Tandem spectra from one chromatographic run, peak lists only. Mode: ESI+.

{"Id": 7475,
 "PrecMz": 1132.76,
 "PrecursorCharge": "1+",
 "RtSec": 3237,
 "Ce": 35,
 "peaks": {"1101.43": 100, "1102.49": 7, "1043.44": 5}}

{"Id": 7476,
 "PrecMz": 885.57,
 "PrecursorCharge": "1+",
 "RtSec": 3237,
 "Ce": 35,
 "peaks": {"607.35": 100, "547.28": 62, "608.42": 32, "548.42": 23, "857.67": 18, "858.57": 7, "579.33": 6, "606.34": 5}}

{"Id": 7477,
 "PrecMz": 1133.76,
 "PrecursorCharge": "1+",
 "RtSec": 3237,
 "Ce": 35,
 "peaks": {"1101.45": 100, "1102.49": 52}}

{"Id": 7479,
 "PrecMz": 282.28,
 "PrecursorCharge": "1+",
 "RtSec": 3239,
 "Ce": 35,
 "peaks": {"265.28": 100, "247.28": 83, "266.29": 18, "248.39": 17, "149.18": 11, "163.28": 9, "135.09": 7, "177.22": 7, "191.24": 6, "212.30": 5}}

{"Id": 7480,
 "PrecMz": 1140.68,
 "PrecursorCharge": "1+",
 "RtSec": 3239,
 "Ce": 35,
 "peaks": {"1081.65": 100, "1082.73": 57, "1121.71": 37, "1122.64": 23, "1083.72": 19, "1123.68": 9, "1084.75": 5, "1010.57": 4}}

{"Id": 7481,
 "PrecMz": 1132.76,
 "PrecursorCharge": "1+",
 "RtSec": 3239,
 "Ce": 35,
 "peaks": {"1101.45": 100, "1102.51": 5, "1043.51": 4}}

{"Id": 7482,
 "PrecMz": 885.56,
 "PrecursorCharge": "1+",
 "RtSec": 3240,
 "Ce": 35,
 "peaks": {"607.33": 100, "547.28": 70, "608.45": 32, "548.35": 17, "857.75": 13, "606.40": 8, "858.75": 7, "575.25": 5}}

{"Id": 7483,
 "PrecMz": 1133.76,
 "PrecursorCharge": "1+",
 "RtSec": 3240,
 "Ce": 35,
 "peaks": {"1101.50": 100, "1102.52": 43}}

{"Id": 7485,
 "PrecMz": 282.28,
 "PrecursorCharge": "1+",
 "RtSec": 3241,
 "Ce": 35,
 "peaks": {"265.28": 100, "247.34": 87, "266.37": 16, "248.40": 14, "149.20": 10, "94.99": 7, "135.12": 7, "163.17": 7, "198.29": 6, "177.23": 6}}

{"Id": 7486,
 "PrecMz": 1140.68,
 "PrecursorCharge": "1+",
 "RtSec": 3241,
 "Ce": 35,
 "peaks": {"1081.65": 100, "1082.68": 57, "1121.70": 38, "1122.69": 24, "1083.68": 21, "1084.77": 6, "1123.69": 6}}

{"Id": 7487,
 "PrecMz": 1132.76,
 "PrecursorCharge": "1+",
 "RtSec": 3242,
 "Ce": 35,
 "peaks": {"1101.44": 100, "1043.54": 4}}

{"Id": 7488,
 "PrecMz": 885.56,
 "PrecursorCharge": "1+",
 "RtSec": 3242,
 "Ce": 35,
 "peaks": {"607.30": 100, "547.30": 62, "608.34": 30, "857.67": 15, "548.32": 14, "858.71": 9, "579.29": 6}}

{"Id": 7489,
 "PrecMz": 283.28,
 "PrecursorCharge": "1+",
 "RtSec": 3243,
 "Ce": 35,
 "peaks": {"265.26": 100, "247.25": 91, "266.29": 18, "248.31": 16, "163.16": 9, "135.16": 9, "149.23": 8, "177.26": 7, "95.05": 7, "212.29": 6}}

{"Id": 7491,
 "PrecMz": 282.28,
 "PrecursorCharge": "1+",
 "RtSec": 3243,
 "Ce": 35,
 "peaks": {"265.23": 100, "247.29": 89, "266.31": 16, "248.33": 16, "163.10": 11, "149.12": 11, "135.21": 7, "177.28": 7, "137.22": 5, "198.33": 5}}

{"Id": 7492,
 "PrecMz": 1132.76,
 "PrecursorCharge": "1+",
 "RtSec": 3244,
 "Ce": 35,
 "peaks": {"1101.48": 100}}

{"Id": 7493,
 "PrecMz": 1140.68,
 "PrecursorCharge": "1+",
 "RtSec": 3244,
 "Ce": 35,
 "peaks": {"1081.62": 100, "1082.65": 57, "1121.65": 38, "1122.67": 21, "1083.65": 21, "1123.67": 8, "1084.67": 5, "1010.49": 5}}

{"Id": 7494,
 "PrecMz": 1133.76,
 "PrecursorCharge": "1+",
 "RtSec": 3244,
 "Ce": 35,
 "peaks": {"1101.49": 100, "1102.47": 45, "1100.89": 4}}

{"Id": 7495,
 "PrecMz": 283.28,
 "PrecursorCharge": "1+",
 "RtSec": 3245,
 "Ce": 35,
 "peaks": {"265.28": 100, "247.28": 83, "266.28": 19, "248.37": 18, "149.15": 10, "135.19": 9, "163.19": 7, "177.13": 6, "95.10": 6, "198.25": 5}}

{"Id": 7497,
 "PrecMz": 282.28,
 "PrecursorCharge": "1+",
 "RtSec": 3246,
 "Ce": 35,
 "peaks": {"265.25": 100, "247.33": 84, "266.33": 18, "248.39": 16, "163.21": 9, "149.24": 9, "177.33": 8, "135.15": 7, "191.17": 6, "97.03": 6}}

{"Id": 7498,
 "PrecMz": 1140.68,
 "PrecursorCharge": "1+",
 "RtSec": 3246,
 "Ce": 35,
 "peaks": {"1081.64": 100, "1082.69": 51, "1121.70": 42, "1122.71": 25, "1083.68": 22, "1123.71": 10, "1084.75": 7, "1010.61": 5}}

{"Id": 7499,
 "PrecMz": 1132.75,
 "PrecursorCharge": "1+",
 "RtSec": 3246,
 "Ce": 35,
 "peaks": {"1101.42": 100, "1043.38": 5}}

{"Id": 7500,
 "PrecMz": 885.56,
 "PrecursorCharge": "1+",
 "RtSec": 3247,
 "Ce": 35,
 "peaks": {"607.24": 100, "547.30": 61, "608.40": 26, "548.41": 17, "857.60": 14, "858.68": 8, "579.36": 6, "825.60": 4}}

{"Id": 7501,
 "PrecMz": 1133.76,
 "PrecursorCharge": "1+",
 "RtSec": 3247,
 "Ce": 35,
 "peaks": {"1101.50": 100, "1102.49": 50}}

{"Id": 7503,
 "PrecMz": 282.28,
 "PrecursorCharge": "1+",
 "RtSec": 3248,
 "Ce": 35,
 "peaks": {"265.26": 100, "247.30": 84, "266.39": 21, "248.39": 15, "163.16": 11, "149.25": 8, "95.13": 7, "135.12": 7, "198.32": 6, "177.19": 6}}

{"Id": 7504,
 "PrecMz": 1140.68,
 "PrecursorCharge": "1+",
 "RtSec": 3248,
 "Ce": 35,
 "peaks": {"1081.63": 100, "1082.66": 51, "1121.68": 32, "1122.68": 23, "1083.67": 21, "1123.71": 9, "1084.72": 7, "1010.63": 4}}

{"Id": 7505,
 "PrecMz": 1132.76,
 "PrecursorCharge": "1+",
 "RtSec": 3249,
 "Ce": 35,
 "peaks": {"1101.45": 100}}

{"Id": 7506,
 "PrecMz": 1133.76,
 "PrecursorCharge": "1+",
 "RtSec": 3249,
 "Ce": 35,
 "peaks": {"1101.46": 100, "1102.44": 51}}

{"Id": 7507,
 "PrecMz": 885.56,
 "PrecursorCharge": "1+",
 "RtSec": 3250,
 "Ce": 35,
 "peaks": {"607.31": 100, "547.31": 67, "608.44": 30, "548.38": 19, "857.62": 15, "858.74": 9, "579.35": 6}}

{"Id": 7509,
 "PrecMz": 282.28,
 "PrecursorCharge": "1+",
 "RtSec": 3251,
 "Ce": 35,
 "peaks": {"265.22": 100, "247.29": 98, "248.31": 18, "266.21": 17, "149.20": 10, "135.21": 9, "163.15": 8, "177.24": 8, "109.06": 8, "191.29": 6}}

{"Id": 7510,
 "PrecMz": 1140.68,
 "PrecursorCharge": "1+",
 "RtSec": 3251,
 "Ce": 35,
 "peaks": {"1081.63": 100, "1082.66": 55, "1121.68": 35, "1083.72": 18, "1122.73": 16, "1123.70": 8, "1084.81": 5}}

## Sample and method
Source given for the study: Glycine max
MS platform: LTQ-FT (Thermo Fisher Scientific)
Sample: organism: Glycine max; tissue: green seed; cultivar: Koitozairai
Title: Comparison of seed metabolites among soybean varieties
